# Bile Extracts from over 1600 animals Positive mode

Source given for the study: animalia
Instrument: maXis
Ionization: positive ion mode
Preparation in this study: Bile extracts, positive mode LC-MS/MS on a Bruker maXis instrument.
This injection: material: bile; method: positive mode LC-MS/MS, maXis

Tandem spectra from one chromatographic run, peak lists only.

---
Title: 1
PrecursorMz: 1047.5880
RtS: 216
peak_mz: [335.2363,337.2499,460.2507,462.2659,463.2700,464.2729,478.2630,479.2711,480.2764,481.2845,496.2715,498.2858,499.2903,514.2794,516.2991,532.2936,538.2823,539.2813]
relInt: [54,119,179,999,285,69,235,86,576,169,167,408,135,95,185,146,101,54]

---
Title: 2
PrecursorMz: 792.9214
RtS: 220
peak_mz: [319.2424,337.2508,338.2542,462.2653,463.2689,464.2679,465.2687,480.2766,481.2795,482.2746,498.2883,499.2905,500.2126,501.2162,516.2971,518.2255,554.2470]
relInt: [28,170,43,999,298,85,20,333,99,26,151,52,107,32,34,43,60]

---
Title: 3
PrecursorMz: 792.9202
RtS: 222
peak_mz: [126.0206,319.2415,337.2513,338.2549,462.2656,463.2687,464.2654,480.2774,481.2795,482.2785,498.2870,499.2884,500.2128,501.2164,516.2952,518.2247,554.2467,555.2506]
relInt: [21,39,187,53,999,302,87,307,88,28,143,43,138,42,36,54,72,23]

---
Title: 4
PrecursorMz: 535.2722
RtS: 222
peak_mz: [126.0202,199.1461,208.0635,209.1318,213.1629,227.1420,319.2410,337.2513,338.2549,462.2650,463.2688,464.2659,480.2775,481.2401,481.2731,500.2123,501.2166,518.2226]
relInt: [65,34,69,36,35,69,90,324,91,999,326,101,96,38,31,245,68,146]

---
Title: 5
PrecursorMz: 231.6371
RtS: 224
peak_mz: [107.0787,108.0052,109.0969,126.0210,128.0175,145.1018,157.1001,158.1067,159.1134,195.1172,197.1298,198.1289,199.1475,200.1521,201.1620,211.1473,213.1630,225.1625]
relInt: [98,141,92,999,121,92,143,103,90,134,150,115,133,119,209,143,205,185]

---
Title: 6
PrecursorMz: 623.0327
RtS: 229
peak_mz: [287.9482,289.9412,291.9399,331.9523,351.9578,373.9613,393.9702,413.9757,415.9706,455.9875,457.9802,475.9954,477.9863,478.9786,540.0070,541.0118,558.0159,623.0319]
relInt: [45,78,44,124,65,52,208,119,139,170,57,228,467,49,999,92,336,937]

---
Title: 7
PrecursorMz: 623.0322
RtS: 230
peak_mz: [269.9334,289.9431,290.9284,331.9531,351.9594,393.9716,395.9669,413.9762,415.9734,455.9844,457.9834,475.9936,477.9884,540.0054,541.0079,558.0150,559.0199,623.0325]
relInt: [60,59,54,112,81,264,60,130,159,195,62,198,371,974,102,357,54,999]

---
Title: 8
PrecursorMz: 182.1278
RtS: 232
peak_mz: [111.0768,112.0838,112.1095,124.0489,125.0529,126.0643,127.0646,138.0654,139.0214,139.0716,140.0783,152.0797,153.0907,154.1357,182.1277]
relInt: [35,32,30,852,49,214,37,160,23,999,213,30,76,25,313]

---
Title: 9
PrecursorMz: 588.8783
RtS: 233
peak_mz: [126.0202,129.1362,146.1639,147.1132,147.1671,208.0597,209.1299,213.1602,227.1419,319.2439,320.2447,337.2509,338.2513,462.2669,463.2694,464.2718,480.2781,481.2775]
relInt: [45,57,999,66,135,54,33,41,80,58,30,287,64,752,231,93,101,39]

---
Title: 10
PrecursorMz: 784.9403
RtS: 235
peak_mz: [319.2369,337.2527,395.2569,413.2642,462.2665,463.2704,464.2669,480.2763,481.2799,498.2865,499.2888,502.2588,516.2921,520.2709,521.2605,538.2805,539.2829,540.2831]
relInt: [51,177,46,65,999,292,86,391,151,245,78,83,90,184,52,811,287,101]

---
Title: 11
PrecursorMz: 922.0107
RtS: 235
peak_mz: [126.0216,212.0885,226.1053,296.2516,337.2241,337.2546,411.1057,462.2547,463.2589,464.2712,480.2757,498.2609,565.9774,651.7693,677.9814,789.9421,790.0024,922.0181]
relInt: [20,12,12,12,19,68,13,108,50,19,35,17,19,13,23,15,19,999]

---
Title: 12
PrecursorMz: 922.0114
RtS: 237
peak_mz: [126.0201,129.1027,227.1363,298.2034,299.1046,337.2527,409.2908,462.1404,462.2656,463.2636,464.2555,480.2808,498.2863,499.2546,565.9646,678.0048,789.9960,922.0129]
relInt: [15,16,13,13,14,59,12,13,199,65,23,15,21,11,16,13,33,999]

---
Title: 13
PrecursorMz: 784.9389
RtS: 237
peak_mz: [337.2491,338.2561,413.2690,462.2666,463.2726,464.2737,480.2790,481.2783,482.2808,498.2885,499.2925,502.2539,516.2970,520.2703,521.2767,538.2783,539.2871,540.2834]
relInt: [159,43,64,999,267,89,384,123,56,256,81,51,111,174,61,800,206,80]

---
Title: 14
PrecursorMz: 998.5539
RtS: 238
peak_mz: [319.2434,335.2342,337.2502,338.2558,410.2665,411.2694,428.2788,429.2843,446.2826,462.2660,463.2701,464.2948,480.2767,481.2751,482.2822,498.2883,499.2873,516.2980]
relInt: [28,118,173,66,114,41,87,29,82,999,263,90,303,82,41,144,38,37]

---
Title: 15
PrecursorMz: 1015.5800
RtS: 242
peak_mz: [337.2559,462.2654,463.2687,464.2713,480.2770,481.2789,482.2796,498.2884,499.2912,500.2868,501.2901,516.2974,517.3050,518.2980,1013.5747]
relInt: [47,451,128,45,514,145,63,999,253,102,25,297,91,36,39]

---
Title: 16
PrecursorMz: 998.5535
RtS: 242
peak_mz: [319.2389,337.2502,338.2551,408.2532,410.2685,426.2554,428.2818,444.2807,446.2882,462.2662,463.2699,464.2681,480.2766,481.2782,482.2992,498.2896,499.2941,516.2952]
relInt: [28,167,44,25,45,57,49,56,50,999,294,86,391,102,33,197,44,70]

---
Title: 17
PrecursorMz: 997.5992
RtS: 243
peak_mz: [335.2342,337.2507,410.2691,426.2632,428.2776,429.2787,444.2751,446.2888,447.2925,462.2669,463.2687,464.2742,480.2761,481.2807,482.3029,498.2877,499.2916,516.2985]
relInt: [48,134,106,54,120,36,48,141,36,999,269,94,368,89,66,186,59,66]

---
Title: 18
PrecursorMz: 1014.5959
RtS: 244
peak_mz: [337.2500,446.2909,462.2665,463.2705,464.2693,480.2779,481.2804,482.2924,498.2867,499.2873,500.2880,516.2977,517.3026,518.3057,533.3261,995.6000,997.6050,998.6143]
relInt: [35,39,515,155,68,560,161,100,999,291,117,288,111,31,29,23,32,26]

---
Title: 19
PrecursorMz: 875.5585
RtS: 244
peak_mz: [203.2231,204.2242,337.2510,462.2670,463.2699,464.2690,480.2747,481.2781,498.2862,499.2914,516.2980,517.2978,617.4095,617.9128,618.4078,718.5132,719.5189,720.5197]
relInt: [804,93,125,999,255,100,578,148,379,142,138,65,187,106,60,598,240,86]

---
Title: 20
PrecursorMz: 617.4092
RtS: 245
peak_mz: [112.1113,126.0206,129.1368,203.2215,204.2262,319.2421,337.2507,338.2576,462.2675,463.2708,464.2641,480.2776,481.2802,498.2938]
relInt: [30,25,102,999,124,39,134,31,466,148,41,97,23,27]

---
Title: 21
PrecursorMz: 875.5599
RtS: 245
peak_mz: [203.2234,204.2262,337.2475,462.2654,463.2687,464.2665,480.2787,481.2840,482.2793,498.2899,499.2913,516.2977,617.4120,617.9199,718.5216,719.4534,719.5128,720.5206]
relInt: [745,62,159,999,333,64,646,197,57,456,78,135,104,52,518,62,184,77]

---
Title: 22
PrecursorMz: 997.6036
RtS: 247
peak_mz: [335.2370,337.2498,410.2674,411.2708,428.2774,429.2812,446.2892,447.2955,462.2661,463.2698,464.2980,465.3036,480.2766,481.2808,482.3090,483.3104,498.2885,516.2949]
relInt: [142,156,355,115,558,176,497,129,999,280,491,126,407,124,291,81,208,65]

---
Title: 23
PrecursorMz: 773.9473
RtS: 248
peak_mz: [259.1441,319.2410,337.2524,338.2530,462.2653,463.2693,464.2669,465.2740,480.2761,481.2792,482.2761,498.2875,499.2896,500.2881,516.2968,517.2983,520.2667,538.2810]
relInt: [27,36,191,53,999,285,91,26,559,177,53,286,96,31,100,41,32,24]

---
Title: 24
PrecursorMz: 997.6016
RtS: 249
peak_mz: [337.2506,355.2617,462.2654,463.2715,464.2806,465.2842,466.2831,480.2767,481.2791,482.2900,483.2941,498.2865,499.2914,500.2975]
relInt: [25,26,179,50,999,261,58,230,70,191,46,225,66,51]

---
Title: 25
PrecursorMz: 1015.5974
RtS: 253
peak_mz: [337.2517,339.2637,462.2654,463.2689,464.2806,465.2849,466.2817,480.2750,481.2802,482.2896,483.2962,498.2871,499.2890,500.3013,501.3057,516.2973,522.2849,523.2906]
relInt: [101,42,693,193,999,306,88,290,79,251,69,165,47,261,67,61,66,27]

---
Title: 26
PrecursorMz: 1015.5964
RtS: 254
peak_mz: [337.2521,339.2689,462.2665,463.2699,464.2806,465.2837,466.2811,480.2757,481.2787,482.2906,483.2951,498.2847,499.2914,500.3016,501.3054,516.2978,522.2834,523.2886]
relInt: [76,34,643,177,999,303,90,257,83,250,67,140,47,264,79,62,76,36]

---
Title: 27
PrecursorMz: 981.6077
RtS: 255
peak_mz: [335.2376,339.2678,410.2639,428.2797,429.2825,430.2883,446.2887,447.2881,462.2698,463.2704,464.2822,465.2849,466.2790,480.2753,482.2968,483.2985,500.3040,501.3001]
relInt: [70,38,65,277,76,29,178,41,114,39,999,292,74,60,184,69,158,46]

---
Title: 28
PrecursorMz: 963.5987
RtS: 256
peak_mz: [335.2350,339.2674,353.2463,410.2673,411.2721,428.2780,429.2816,446.2885,447.2925,464.2828,465.2861,466.2837,482.2917,483.2955,500.3026,501.3049]
relInt: [74,33,23,75,21,127,38,290,84,999,285,75,153,47,122,34]

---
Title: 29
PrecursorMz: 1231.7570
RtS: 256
peak_mz: [446.2881,447.2924,464.2854,465.2906,466.2863,482.2912,483.2973,484.2919,500.3024,501.3050,502.3073,963.5992,964.6025,965.6040,999.6031,1000.6100,1001.6070,1002.6047]
relInt: [81,25,613,167,49,381,120,46,999,301,103,296,170,89,361,228,106,38]

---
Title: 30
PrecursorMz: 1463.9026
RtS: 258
peak_mz: [446.2870,447.2979,464.2926,465.2956,466.2803,466.3030,482.2936,483.2934,500.3036,501.3058,502.3052,963.5980,964.6102,965.6101,966.6043,999.6057,1000.6067,1001.6093]
relInt: [85,31,806,253,43,52,343,115,999,294,80,402,213,86,34,207,112,66]

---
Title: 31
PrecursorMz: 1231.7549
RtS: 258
peak_mz: [446.2817,447.2935,464.1815,464.2862,465.2921,466.2913,482.2918,483.2992,484.2877,500.3040,501.3047,502.3041,963.6024,964.6021,965.6248,999.6078,1000.6136,1001.6092]
relInt: [71,35,33,743,194,82,425,157,64,999,284,99,161,114,43,267,202,91]

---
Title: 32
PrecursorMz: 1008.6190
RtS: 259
peak_mz: [462.2672,464.2818,465.2857,466.2859,467.2848,480.2782,482.2922,483.2964,484.2943,498.2904,500.3033,501.3065,502.3026,522.2853,523.2895,999.6085,1000.6074,1001.5969]
relInt: [51,999,314,120,48,43,524,179,75,44,987,306,112,259,90,208,125,51]

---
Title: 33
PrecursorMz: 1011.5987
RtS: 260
peak_mz: [462.2664,464.2812,465.2838,466.2843,480.2784,482.2920,483.2964,484.2929,498.2854,500.3032,501.3071,502.3047,516.2979,522.2842,523.2903,999.6030,1000.6084,1001.6055]
relInt: [174,999,249,86,167,546,157,38,140,924,278,86,95,262,95,165,123,53]

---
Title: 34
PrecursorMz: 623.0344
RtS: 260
peak_mz: [269.9388,287.9429,289.9420,331.9552,351.9601,353.9526,393.9691,413.9756,415.9731,455.9870,457.9857,475.9937,477.9887,478.9883,540.0053,541.0057,558.0180,623.0332]
relInt: [54,50,73,124,106,52,217,147,157,223,62,221,420,52,999,112,338,944]

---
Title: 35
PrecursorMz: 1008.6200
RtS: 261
peak_mz: [462.2695,464.2813,465.2849,466.2827,467.2849,482.2925,483.2961,484.2917,498.2892,500.3030,501.3078,502.3026,503.3022,522.2850,523.2868,999.6019,1000.6054,1001.6072]
relInt: [46,926,279,122,45,491,148,56,48,999,279,116,37,283,77,192,124,54]

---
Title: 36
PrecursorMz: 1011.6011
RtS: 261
peak_mz: [462.2666,464.2811,465.2839,466.2831,480.2764,482.2917,483.2951,484.2909,498.2880,500.3031,501.3058,502.3025,516.2998,522.2874,523.2877,999.6057,1000.6127,1001.6027]
relInt: [171,999,293,87,172,512,128,41,135,948,294,91,81,310,90,161,114,57]

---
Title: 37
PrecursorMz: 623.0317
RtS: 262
peak_mz: [287.9448,289.9430,331.9531,351.9585,353.9514,393.9700,395.9655,413.9766,415.9752,455.9869,457.9785,475.9931,477.9901,478.9846,540.0060,541.0093,558.0171,623.0327]
relInt: [49,58,97,63,45,219,45,156,131,186,65,230,387,44,999,116,339,938]

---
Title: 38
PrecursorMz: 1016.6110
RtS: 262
peak_mz: [337.2491,339.2657,462.2659,463.2708,464.2811,465.2849,466.2822,480.2780,481.2790,482.2922,483.2919,498.2878,499.2944,500.3016,501.3043,516.2968,522.2839,523.2899]
relInt: [52,30,436,131,999,320,98,195,63,252,63,113,32,266,79,33,95,28]

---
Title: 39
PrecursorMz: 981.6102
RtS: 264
peak_mz: [335.2374,336.2431,353.2476,410.2688,411.2723,428.2749,429.2839,430.2924,446.2896,447.2950,462.2723,464.1759,464.2832,465.2868,466.2770,482.3074,483.3109,500.2995]
relInt: [337,110,105,701,201,843,245,85,591,206,57,68,999,355,67,416,132,149]

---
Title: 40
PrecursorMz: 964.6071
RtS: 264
peak_mz: [335.2390,337.2509,339.2652,394.2674,410.2657,411.2988,412.2840,413.2867,428.2781,429.3076,430.2941,446.2889,447.3130,464.2833,465.2888,466.2896,482.2918,500.3019]
relInt: [81,52,47,53,67,119,189,46,143,132,132,191,75,999,307,86,159,92]

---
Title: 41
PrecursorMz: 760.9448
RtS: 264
peak_mz: [339.2646,397.2699,462.2372,462.2749,464.2819,465.2858,466.2815,480.2754,482.2923,483.2978,486.2629,500.3037,501.3114,504.2733,505.2745,522.2852,523.2899,524.2828]
relInt: [70,46,38,57,999,296,94,44,142,61,70,143,37,194,56,579,173,53]

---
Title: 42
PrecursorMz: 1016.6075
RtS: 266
peak_mz: [337.2497,339.2636,462.2657,463.2695,464.2816,465.2836,466.2812,480.2750,481.2797,482.2924,483.2956,498.2888,499.2895,500.3022,501.3064,504.2722,516.2943,522.2859]
relInt: [66,31,411,112,999,329,88,160,54,236,87,91,34,263,85,27,41,97]

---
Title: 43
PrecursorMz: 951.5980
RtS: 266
peak_mz: [305.2222,323.2350,324.2424,339.2655,398.1659,398.2669,399.2714,416.2754,417.2768,428.2782,434.2869,452.3028,464.2816,465.2867,466.2842,482.2968,483.3001,500.2961]
relInt: [54,135,43,45,53,411,174,410,120,50,93,124,999,331,141,170,41,102]

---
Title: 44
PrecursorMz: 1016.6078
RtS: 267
peak_mz: [337.2514,339.2670,462.2653,463.2702,464.2809,465.2848,466.2817,480.2769,481.2756,482.2906,483.2952,498.2892,500.3018,501.3058,502.3007,504.2723,516.2984,522.2852]
relInt: [66,25,337,110,999,295,98,155,37,245,77,79,286,88,27,29,31,98]

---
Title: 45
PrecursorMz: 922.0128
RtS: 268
peak_mz: [335.2303,339.2675,403.1661,410.2762,428.2692,446.2812,464.1850,464.2819,465.2265,465.2841,466.2851,482.2304,482.2895,500.3069,677.9771,789.9646,790.0092,922.0131]
relInt: [13,48,12,24,25,17,24,327,17,95,23,14,60,34,16,16,21,999]

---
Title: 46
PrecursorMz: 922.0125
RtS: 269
peak_mz: [339.2680,353.2458,371.2502,389.2686,403.1668,407.2784,464.2820,465.2847,466.2333,466.2823,482.2915,483.2873,500.3105,501.3072,789.9979,922.0161]
relInt: [49,42,56,20,22,20,875,185,18,41,165,23,110,60,29,999]

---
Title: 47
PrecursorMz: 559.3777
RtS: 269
peak_mz: [126.0202,135.1097,201.1649,203.1324,208.0531,213.1645,215.1796,225.1626,229.1589,229.1981,297.2274,339.2651,340.2617,354.1809,382.2000,464.2817,465.2913,466.2853]
relInt: [216,66,97,82,85,87,90,78,187,86,66,285,94,79,64,999,334,92]

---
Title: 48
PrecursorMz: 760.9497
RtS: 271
peak_mz: [126.0239,184.0724,339.2644,397.2703,462.2641,464.2812,465.2863,466.2813,482.2945,483.2934,486.2654,500.3019,501.2987,504.2746,505.2739,522.2857,523.2885,524.2779]
relInt: [25,33,24,93,47,999,263,79,103,68,84,123,39,206,86,565,220,66]

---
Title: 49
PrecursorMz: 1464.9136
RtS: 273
peak_mz: [412.2807,430.2938,448.3042,449.3082,464.2820,465.2857,466.3150,467.3191,482.2930,483.2922,500.3033,501.3067,502.3053,965.6169,966.6190,967.6208,999.6064,1000.5973]
relInt: [96,241,291,84,271,82,999,277,241,82,716,212,64,536,298,137,102,77]

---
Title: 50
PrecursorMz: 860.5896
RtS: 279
peak_mz: [213.1639,227.1277,304.1954,319.2402,337.2525,338.2592,412.1729,412.2833,413.2895,414.2914,430.2932,431.2970,432.3072,448.2494,448.3038,449.3028,466.3121,467.3214]
relInt: [22,21,32,52,249,56,34,999,311,66,509,180,28,37,164,29,159,26]

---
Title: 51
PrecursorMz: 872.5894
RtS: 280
peak_mz: [158.0809,227.1427,319.2410,337.2516,338.2553,412.2826,413.2865,414.2906,430.2931,431.2962,432.3051,448.3050,449.3071,466.3147,467.3148]
relInt: [22,22,53,237,62,999,281,39,495,151,21,143,37,133,40]

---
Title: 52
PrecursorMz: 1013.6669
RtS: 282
peak_mz: [343.2609,412.2835,413.2884,430.2938,431.2993,448.3042,449.3066,464.2839,466.3148,467.3181,500.3017,557.3449,575.3566,576.3585,593.3651,611.3804,629.3903,931.6252]
relInt: [98,408,116,579,187,426,152,104,999,281,77,74,207,69,147,156,162,103]

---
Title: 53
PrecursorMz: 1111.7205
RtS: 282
peak_mz: [325.2505,343.2625,381.3130,399.3234,412.2854,413.2849,417.3329,430.2935,448.3029,466.3131,467.3173,557.3463,575.3575,576.3595,593.3663,594.3705,611.3784,629.3931]
relInt: [444,645,532,586,678,222,347,835,345,964,251,393,999,383,556,213,532,479]

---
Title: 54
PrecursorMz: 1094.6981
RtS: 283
peak_mz: [325.2506,337.2511,343.2614,381.3136,399.3247,400.3250,412.2833,413.2862,417.3336,430.2928,431.2970,448.3037,466.3153,467.3171,557.3459,575.3571,576.3611,593.3644]
relInt: [138,166,195,371,444,133,999,269,207,815,231,330,475,126,180,280,120,144]

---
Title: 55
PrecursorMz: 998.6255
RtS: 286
peak_mz: [319.2416,337.2502,338.2564,412.2825,413.2868,414.2863,430.2935,431.2961,432.2987,448.3034,449.3096,462.2654,464.2815,465.2821,466.3147,467.3187,482.2924,500.3020]
relInt: [36,170,49,999,285,42,832,236,39,330,99,38,467,127,461,149,82,72]

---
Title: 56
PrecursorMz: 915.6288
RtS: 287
peak_mz: [158.0806,227.1434,319.2369,337.2509,338.2561,339.2651,412.2837,413.2856,414.2971,415.3017,430.2940,431.2949,432.3057,433.3157,448.3027,449.3027,466.3120,467.3229]
relInt: [32,24,54,222,62,39,999,340,507,135,563,160,174,50,172,45,151,41]

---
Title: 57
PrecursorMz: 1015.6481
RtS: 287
peak_mz: [337.2497,399.3238,412.2834,413.2862,417.3336,430.2927,431.2974,448.3044,449.3094,462.2662,464.2809,466.3150,467.3197,470.3842,471.3835,479.2827,497.2930,550.3357]
relInt: [127,153,699,215,120,792,261,459,127,80,178,999,321,194,70,113,105,82]

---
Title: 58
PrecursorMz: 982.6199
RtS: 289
peak_mz: [337.2508,412.2827,413.2857,430.2933,431.2965,448.3034,449.3092,462.2667,463.2696,464.2784,465.2868,466.3132,467.3221,480.2783,482.2922,488.2956,498.2871,500.3022]
relInt: [289,999,312,809,264,730,225,516,147,428,137,390,120,182,117,183,100,107]

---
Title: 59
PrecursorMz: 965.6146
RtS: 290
peak_mz: [337.2516,412.2828,413.2859,426.2987,427.3021,430.2932,431.2978,444.3088,445.3132,448.3035,462.3190,463.3227,464.2813,466.3144,467.3186,480.3292,481.3327,502.3110]
relInt: [279,849,255,981,356,709,209,703,256,323,354,123,292,571,190,999,346,121]

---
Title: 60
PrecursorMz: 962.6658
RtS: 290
peak_mz: [337.2505,338.2548,412.2827,413.2860,426.2983,427.3021,428.3053,430.2932,431.2973,444.3087,445.3123,448.3032,462.3195,463.3225,466.3140,467.3181,480.3294,481.3328]
relInt: [228,65,195,53,999,335,58,182,52,579,191,92,229,74,194,53,559,170]

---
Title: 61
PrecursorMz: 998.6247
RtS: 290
peak_mz: [337.2515,338.2537,412.2825,413.2840,426.2993,427.3024,430.2941,431.2979,444.3100,445.3131,448.3026,462.2650,462.3207,464.2800,466.3125,480.3277,481.3349,502.3147]
relInt: [390,109,801,303,999,336,718,166,513,169,290,221,168,164,352,289,102,170]

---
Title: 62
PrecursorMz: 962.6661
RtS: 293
peak_mz: [337.2528,338.2546,412.2826,413.2854,426.2989,427.3045,430.2931,431.2976,444.3076,448.3058,449.3064,464.2796,465.2819,466.3146,467.3191,480.3296,482.2925,500.3036]
relInt: [234,49,999,242,159,50,612,142,95,216,54,430,99,297,59,108,67,46]

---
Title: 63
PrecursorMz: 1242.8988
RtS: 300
peak_mz: [355.2617,356.2660,373.2711,374.2740,387.3235,391.2742,412.2849,414.3024,426.3199,427.3247,428.3245,430.2936,466.2822,466.3163,500.3028,817.5835,818.5878,819.5863]
relInt: [245,69,658,194,36,78,35,44,999,248,37,43,33,53,41,311,151,42]

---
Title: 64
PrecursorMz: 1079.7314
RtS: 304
peak_mz: [365.3191,366.3218,369.3130,383.3282,384.3320,387.3225,401.3389,412.2825,414.2991,430.2931,431.3023,448.3040,466.3125,470.2859,559.3604,577.3672,595.3806,613.3907]
relInt: [443,123,102,999,223,167,187,321,84,269,83,140,206,110,114,90,161,145]

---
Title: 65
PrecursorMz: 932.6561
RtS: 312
peak_mz: [337.2506,339.2680,412.2831,413.2979,414.2988,415.3026,430.2936,431.3103,432.3097,433.3130,448.3027,449.3070,450.3198,451.3230,466.3124,467.3159,484.3604,485.3656]
relInt: [41,54,283,259,999,262,245,274,323,82,111,39,241,72,218,66,203,64]

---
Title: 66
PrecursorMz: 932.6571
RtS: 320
peak_mz: [184.0714,337.2515,412.2835,413.2874,414.2981,415.3006,430.2937,431.3008,432.3093,433.3142,448.3035,449.3069,450.3168,451.3256,466.3124,467.3165,468.3087,484.3608]
relInt: [87,151,999,352,958,247,774,314,306,96,475,127,272,76,873,226,78,118]

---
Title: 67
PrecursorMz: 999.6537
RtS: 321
peak_mz: [337.2495,401.3387,412.2833,413.2887,414.2981,430.2942,431.2970,448.3057,449.3087,454.3867,463.2878,464.2854,466.3153,467.3173,481.2960,482.2990,484.3625,534.3455]
relInt: [84,109,697,222,77,714,221,388,129,94,245,88,999,257,295,86,73,78]

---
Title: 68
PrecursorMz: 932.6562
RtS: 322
peak_mz: [337.2519,395.2820,412.2834,413.2894,414.2988,415.3030,430.2934,431.2990,432.3064,433.3179,448.3034,449.3071,450.3187,466.3152,467.3176,468.3198,484.3549,488.2947]
relInt: [170,70,999,348,599,175,922,351,200,58,427,153,170,939,267,60,109,55]

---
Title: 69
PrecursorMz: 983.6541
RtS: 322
peak_mz: [337.2502,383.3283,401.3405,412.2829,413.2910,414.2991,415.3018,430.2961,432.3087,448.3059,450.3191,454.3869,463.2830,464.2895,466.3165,481.2966,482.3011,534.3431]
relInt: [122,122,200,464,179,999,306,336,394,119,421,165,445,189,158,475,156,114]

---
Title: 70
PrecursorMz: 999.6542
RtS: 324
peak_mz: [337.2524,383.3280,401.3382,412.2835,413.2884,428.3136,430.2950,431.2980,446.3227,448.3055,449.3059,454.3851,463.2852,466.3141,467.3171,468.3092,481.2960,482.2989]
relInt: [136,220,208,855,289,399,917,319,207,551,154,181,349,999,269,148,415,135]

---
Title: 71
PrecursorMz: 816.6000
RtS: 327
peak_mz: [211.2019,252.2642,264.2701,282.2780,283.2818,300.2879,301.2925]
relInt: [21,31,23,999,193,200,46]

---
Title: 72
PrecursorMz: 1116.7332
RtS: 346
peak_mz: [104.1049,184.0727,502.3256,520.3376,521.3411,522.3434]
relInt: [64,132,40,999,283,50]

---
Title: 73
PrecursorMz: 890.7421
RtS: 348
peak_mz: [184.0713,313.2696,365.3174,366.3217,367.3212,383.3283,384.3324,385.3324,401.3398,402.3401,414.2976,419.3499,454.3866,455.3904,496.3393]
relInt: [80,34,715,214,25,999,285,39,165,42,22,23,156,45,25]

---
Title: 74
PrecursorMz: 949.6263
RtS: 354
peak_mz: [104.1055,184.0717,185.0770,454.3234,478.3281,479.3351,496.3371,497.3398,498.3459]
relInt: [125,434,37,24,72,22,999,338,61]
